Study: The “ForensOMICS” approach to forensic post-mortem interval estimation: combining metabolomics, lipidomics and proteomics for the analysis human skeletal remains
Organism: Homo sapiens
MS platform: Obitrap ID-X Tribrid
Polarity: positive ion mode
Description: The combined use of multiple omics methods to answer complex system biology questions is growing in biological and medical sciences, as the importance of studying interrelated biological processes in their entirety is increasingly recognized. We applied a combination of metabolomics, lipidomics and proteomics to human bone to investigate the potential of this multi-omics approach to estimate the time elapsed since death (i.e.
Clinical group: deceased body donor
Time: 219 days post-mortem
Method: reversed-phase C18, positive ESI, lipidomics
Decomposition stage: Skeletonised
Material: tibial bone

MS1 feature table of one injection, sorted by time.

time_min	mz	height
1.56	464.301	6.5e5
1.56	822.074	6.1e5
1.56	607.097	6.1e5
1.56	843.585	6.0e5
1.56	879.614	6.0e5
1.56	553.727	6.0e5
1.56	747.569	5.9e5
1.56	860.668	5.8e5
1.56	734.523	5.8e5
1.56	878.643	5.6e5
1.56	511.329	5.5e5
1.56	436.365	5.4e5
1.56	532.386	5.2e5
1.56	907.565	5.2e5
1.56	791.595	4.8e5
1.56	640.406	4.7e5
1.56	480.391	4.6e5
1.56	716.554	4.6e5
1.56	550.421	4.6e5
1.56	673.496	4.4e5
1.56	576.413	4.4e5
1.56	866.100	4.2e5
1.56	946.155	4.0e5
1.56	964.717	3.9e5
1.56	771.053	3.7e5
1.56	717.523	3.7e5
1.56	701.450	3.6e5
1.56	858.604	3.6e5
1.56	1008.743	3.6e5
1.56	449.626	3.5e5
1.56	788.612	3.5e5
1.56	392.339	3.5e5
1.56	668.985	3.5e5
1.56	993.751	3.4e5
1.56	835.623	3.4e5
1.56	760.543	3.4e5
1.56	635.411	3.4e5
1.56	638.974	3.3e5
1.56	1052.768	3.3e5
1.56	519.378	3.3e5
1.56	804.569	3.2e5
1.56	930.080	3.2e5
1.56	887.612	3.2e5
1.56	757.038	3.1e5
1.56	760.580	3.1e5
1.56	407.339	3.0e5
1.56	554.428	3.0e5
1.56	641.779	3.0e5
1.56	651.123	3.0e5
1.56	438.344	3.0e5
1.56	789.501	3.0e5
1.56	642.400	2.9e5
1.56	496.306	2.9e5
1.56	1081.804	2.9e5
1.56	464.375	2.8e5
1.56	651.792	2.8e5
1.56	1169.856	2.7e5
1.56	767.489	2.7e5
1.56	453.400	2.6e5
1.56	700.559	2.6e5
1.56	922.669	2.5e5
1.56	656.532	2.4e5
1.56	664.413	2.4e5
1.56	642.480	2.4e5
1.56	910.126	2.4e5
1.56	864.542	2.3e5
1.56	686.427	2.3e5
1.56	568.443	2.3e5
1.56	660.518	2.3e5
1.56	833.641	2.2e5
1.56	557.348	2.2e5
1.56	968.168	2.2e5
1.56	745.978	2.2e5
1.56	528.439	2.1e5
1.56	594.948	2.1e5
1.56	572.465	2.1e5
1.56	673.530	2.0e5
1.56	1184.847	1.9e5
1.57	540.332	8.8e5
1.57	555.355	6.4e5
1.57	558.419	2.8e5
1.57	642.446	2.2e5
1.57	902.630	2.2e5
1.57	527.662	2.2e5
1.57	598.420	2.2e5
1.58	474.292	2.1e5
1.58	510.035	2.0e5
1.59	518.319	6.2e5
1.59	467.303	4.3e5
1.59	585.361	4.0e5
1.59	489.316	3.9e5
1.59	735.025	3.0e5
1.59	421.261	2.9e5
1.59	496.808	1.8e5
1.61	445.290	4.3e5
1.61	423.277	3.6e5
1.63	401.264	2.6e5
1.63	828.518	2.4e5
1.64	740.466	9.0e5
1.64	692.408	7.3e5
